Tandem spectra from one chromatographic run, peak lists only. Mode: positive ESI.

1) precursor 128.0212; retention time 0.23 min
82.017;13
84.046;4
86.995;67
87.997;6
96.990;6
100.027;19
105.005;86
106.006;9
107.002;4
118.036;34
119.039;6
123.016;100
124.018;9
125.012;7
128.020;5

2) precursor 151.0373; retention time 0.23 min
81.981;6
82.015;60
86.994;100
89.002;6
96.992;15
100.028;33
105.005;99
106.006;18
110.009;7
114.995;6
118.038;67
119.039;12
123.017;81
124.018;15
125.013;10
126.994;5
128.022;39
146.031;38

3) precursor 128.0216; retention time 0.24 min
82.015;13
83.019;5
84.083;39
86.996;92
87.998;10
88.991;8
96.989;5
98.986;5
100.025;10
105.005;100
106.004;5
112.116;5
113.115;5
118.036;37
123.015;90
124.018;6
125.013;15
128.023;15

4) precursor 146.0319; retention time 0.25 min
84.047;30
84.083;100
85.087;8
86.993;6
105.005;7
118.037;7
129.104;14
129.146;6
130.089;13

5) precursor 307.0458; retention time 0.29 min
95.063;6
104.110;7
116.073;18
130.054;8
132.074;6
136.056;10
151.101;6
169.992;7
174.039;6
175.007;16
175.120;29
185.964;15
195.021;6
196.880;5
201.071;5
229.984;5
291.011;6
307.044;100

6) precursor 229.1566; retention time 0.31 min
96.083;19
114.058;16
114.092;4
124.079;4
142.089;72
143.092;5
170.085;4
229.156;100

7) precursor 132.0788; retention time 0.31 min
87.057;15
87.080;6
90.057;100
114.068;4
132.079;90

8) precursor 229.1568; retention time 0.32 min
98.062;3
114.057;11
116.073;4
124.081;5
142.088;77
143.092;9
229.157;100

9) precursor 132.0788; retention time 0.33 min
87.058;19
87.080;8
90.057;100
114.067;6
132.078;75

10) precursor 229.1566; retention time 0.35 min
96.083;13
97.087;2
98.062;4
114.057;8
114.095;11
124.078;3
142.088;52
143.094;6
170.085;4
200.023;2
229.157;100

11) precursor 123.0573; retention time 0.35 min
78.035;9
80.052;58
96.047;14
123.058;100

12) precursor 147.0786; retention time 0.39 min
84.046;100
84.083;13
102.057;5
130.052;24

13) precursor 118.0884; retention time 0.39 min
76.046;7
100.115;28
103.055;12
118.089;100

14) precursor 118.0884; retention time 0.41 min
92.027;8
101.039;8
116.110;13
118.087;100

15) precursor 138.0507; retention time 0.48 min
82.043;13
94.042;35
110.037;100
111.039;6
119.037;67
120.021;4
138.047;16

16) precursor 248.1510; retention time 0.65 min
85.030;100
86.034;16
87.104;25
103.059;9
118.924;11
119.087;8
122.060;9
123.061;9
132.103;10
134.059;8
136.065;76
137.050;15
140.987;11
144.095;10
148.078;9
153.041;8
182.998;9
248.154;51

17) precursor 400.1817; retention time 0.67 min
90.057;10
132.079;18
136.064;4
137.048;100

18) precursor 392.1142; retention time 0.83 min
76.024;46
90.061;10
108.069;9
120.082;11
125.008;9
125.075;9
136.076;8
137.048;100
140.019;9
140.143;8
142.065;8
162.025;24
169.932;8
192.881;9
239.911;8
245.056;17
259.046;13
270.097;9

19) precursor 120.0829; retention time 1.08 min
80.050;5
91.057;27
93.076;11
95.055;10
97.006;8
102.047;6
103.056;100
104.060;11
105.046;22
120.082;78

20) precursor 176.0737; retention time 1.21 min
81.064;5
84.962;100
85.969;15
97.068;13
100.076;11
112.981;10
115.099;13
120.088;14
120.983;12
125.006;17
128.991;12
130.066;67
130.102;13
133.051;11
135.005;15
176.073;11

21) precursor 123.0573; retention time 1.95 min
78.036;7
80.052;79
96.045;11
123.057;100

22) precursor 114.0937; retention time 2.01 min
90.949;5
96.083;29
108.961;12
114.092;100

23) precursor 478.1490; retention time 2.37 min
76.024;40
81.037;52
84.046;94
84.083;70
86.098;60
110.074;78
116.020;48
125.002;34
129.068;56
129.107;36
131.047;83
168.047;36
177.036;100
184.076;77
187.077;39
231.050;35
246.082;36
478.148;47

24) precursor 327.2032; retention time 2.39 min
84.046;13
86.098;20
97.051;13
133.066;13
133.089;15
134.050;100
163.126;21
167.076;14
171.024;14
175.076;36
187.145;14
189.089;18
213.128;17
222.097;15
229.161;21
245.058;13
247.120;49
248.115;24

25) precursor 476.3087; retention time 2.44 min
76.023;30
84.047;43
84.083;61
86.100;77
87.100;24
89.062;53
91.057;41
98.987;19
104.109;31
105.071;20
110.076;21
120.085;17
125.002;47
133.089;16
184.076;100
227.107;23
459.287;43
476.313;36

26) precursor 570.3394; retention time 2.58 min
86.099;48
104.110;24
125.001;29
184.075;100
185.078;5
412.212;4
452.243;4
534.321;5
570.337;16

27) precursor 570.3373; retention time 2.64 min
86.099;47
98.984;5
104.108;24
125.001;33
143.012;5
184.075;100
185.081;5
568.324;18
570.339;9

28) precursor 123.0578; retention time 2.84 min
78.035;15
80.052;100
96.046;33
120.064;7
123.058;85

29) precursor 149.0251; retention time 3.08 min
93.036;6
93.070;3
95.090;4
111.046;14
121.035;73
122.036;9
130.053;4
149.025;100

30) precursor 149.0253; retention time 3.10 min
93.036;6
111.046;11
121.040;58
122.039;5
149.025;100

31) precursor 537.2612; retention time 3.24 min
80.052;8
86.098;25
91.056;6
104.110;9
107.088;26
119.087;55
123.057;100
124.059;6
125.001;21
135.083;17
184.075;41
415.210;7

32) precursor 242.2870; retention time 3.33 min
81.075;11
92.060;9
97.066;11
108.091;8
114.083;10
125.006;10
147.988;7
153.069;7
153.120;9
176.989;9
181.164;11
192.153;10
242.290;100

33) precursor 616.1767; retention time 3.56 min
86.098;4
184.074;4
468.104;6
483.128;17
495.158;5
496.158;8
497.144;28
498.150;100
499.155;31
500.158;4
555.173;5
557.164;73
558.164;18
559.172;4
614.177;4
616.178;58

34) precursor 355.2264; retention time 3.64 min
81.074;23
93.076;23
97.102;16
98.985;100
101.028;22
119.085;33
123.059;18
133.104;20
153.094;16
199.078;56
255.138;52
259.210;20
267.207;18
271.210;21
277.222;40
299.170;20
335.259;16
355.224;44

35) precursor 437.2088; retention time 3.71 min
84.082;11
92.060;9
95.054;8
115.078;8
125.002;9
147.000;7
163.081;9
184.075;7
185.009;7
190.968;9
192.011;9
206.198;7
262.175;9
266.282;29
285.298;9
305.119;8
337.172;14
437.208;100

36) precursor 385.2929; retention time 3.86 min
78.049;7
82.070;7
84.087;11
85.031;7
91.056;6
93.064;7
133.102;6
153.126;6
155.025;11
162.122;5
181.026;6
194.110;6
225.041;18
227.024;6
249.051;6
250.005;6
283.033;7
385.293;100

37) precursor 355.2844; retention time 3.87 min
100.115;13
108.094;13
123.070;12
153.021;9
154.998;11
161.000;13
190.099;9
233.932;8
309.174;15
320.869;13
328.794;4
355.283;100

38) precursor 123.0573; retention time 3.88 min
78.037;17
80.052;65
84.059;3
96.045;22
106.032;6
123.057;100

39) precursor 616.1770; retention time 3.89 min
89.060;6
483.126;14
484.130;4
496.154;7
497.142;33
498.149;100
499.154;30
500.160;6
555.163;5
557.163;64
558.165;23
559.167;7
614.483;11
616.176;71

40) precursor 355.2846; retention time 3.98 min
97.033;17
105.042;12
106.075;12
118.922;14
130.085;16
134.979;14
142.080;9
145.004;14
146.097;14
147.094;15
167.084;15
184.061;8
230.142;16
297.112;12
321.212;7
355.280;100

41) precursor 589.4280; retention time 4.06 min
86.100;2
89.062;2
117.062;2
122.079;3
124.078;2
131.073;2
174.095;2
180.049;2
184.071;10
184.996;2
207.030;2
242.188;3
325.210;2
393.217;4
419.255;2
436.330;3
480.302;2
589.427;100

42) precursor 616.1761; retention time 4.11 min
184.075;5
483.128;14
484.133;6
495.151;5
496.152;9
497.146;33
498.151;100
499.156;34
500.157;6
555.167;4
557.164;83
558.166;21
559.166;5
614.190;6
616.177;75

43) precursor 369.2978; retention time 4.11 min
81.072;12
93.069;8
95.090;15
99.045;10
123.059;10
135.992;12
140.080;8
143.002;13
147.119;10
148.088;10
152.944;16
157.014;9
172.087;6
173.923;13
221.901;7
334.261;11
366.722;7
369.298;100

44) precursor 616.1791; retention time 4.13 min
184.074;5
482.128;4
483.134;9
484.128;6
485.136;6
496.153;11
497.141;34
498.151;100
499.152;35
500.156;4
555.173;6
557.164;58
558.170;30
614.176;6
616.173;53

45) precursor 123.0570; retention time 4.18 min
78.036;12
80.051;43
96.049;8
123.057;100

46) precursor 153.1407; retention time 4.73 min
112.912;11
116.972;9
118.974;18
120.999;4
136.087;10
153.141;100

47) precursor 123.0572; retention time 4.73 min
78.038;5
80.052;45
81.056;2
96.045;16
106.031;4
123.058;100

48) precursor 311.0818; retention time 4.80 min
78.018;9
79.055;16
87.992;12
92.051;57
108.047;40
121.988;11
124.027;14
141.053;9
155.069;12
156.078;100
157.081;13
198.070;9
217.963;12
217.983;13
230.080;12
235.113;11
309.171;15
311.085;51

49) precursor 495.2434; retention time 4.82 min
86.063;20
86.099;23
87.101;17
96.056;15
98.988;13
104.109;18
109.068;17
123.059;14
137.005;14
160.121;14
166.988;16
184.073;100
205.051;14
207.012;26
258.088;14
386.844;16
437.223;13
448.345;20

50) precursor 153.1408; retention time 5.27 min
96.083;10
101.026;9
110.075;10
111.092;13
115.966;5
117.059;11
125.108;15
153.143;100

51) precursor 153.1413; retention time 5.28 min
83.062;12
88.056;10
92.905;8
93.058;4
110.038;12
116.970;4
124.090;7
128.044;9
128.924;5
153.142;100

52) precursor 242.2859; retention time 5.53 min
95.009;9
111.035;9
113.020;16
117.038;15
122.086;9
160.101;19
161.111;10
168.057;5
170.084;8
174.080;11
217.993;9
242.288;100

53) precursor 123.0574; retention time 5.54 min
78.040;5
80.052;65
96.048;9
106.032;3
107.063;3
123.057;100

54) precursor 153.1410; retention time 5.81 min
91.058;7
95.063;7
96.082;10
108.084;7
109.076;4
110.075;6
111.095;11
114.091;7
122.063;7
125.049;5
125.085;4
134.057;6
137.072;5
138.118;5
153.141;100

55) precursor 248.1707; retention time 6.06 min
83.061;16
123.997;5
124.089;100
125.097;4
148.088;13
163.054;6
165.112;6
189.116;14
212.954;6

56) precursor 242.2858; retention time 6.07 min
84.044;16
92.951;24
93.059;12
113.018;26
123.059;8
129.047;19
133.975;17
145.040;13
151.989;15
168.054;12
183.008;10
183.997;9
185.010;6
207.134;13
214.117;13
219.957;6
242.287;100

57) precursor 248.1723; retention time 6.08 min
80.063;5
83.063;7
107.061;10
108.062;5
109.077;7
116.986;5
124.089;100
125.092;10
148.090;16
149.074;4
166.119;8
218.060;4
236.895;5

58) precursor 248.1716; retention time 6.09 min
83.062;17
124.089;100
125.093;20
141.842;5
148.088;19
165.117;8
206.151;4

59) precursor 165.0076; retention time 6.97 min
84.962;100
94.016;15
102.974;11
107.956;36
117.960;12
120.080;11
124.086;12
139.105;16

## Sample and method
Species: Mus musculus
Instrument: maXis
Study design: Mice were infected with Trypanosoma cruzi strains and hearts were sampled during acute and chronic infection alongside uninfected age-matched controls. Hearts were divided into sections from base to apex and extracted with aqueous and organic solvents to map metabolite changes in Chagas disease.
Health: uninfected control
Material: heart tissue
Title: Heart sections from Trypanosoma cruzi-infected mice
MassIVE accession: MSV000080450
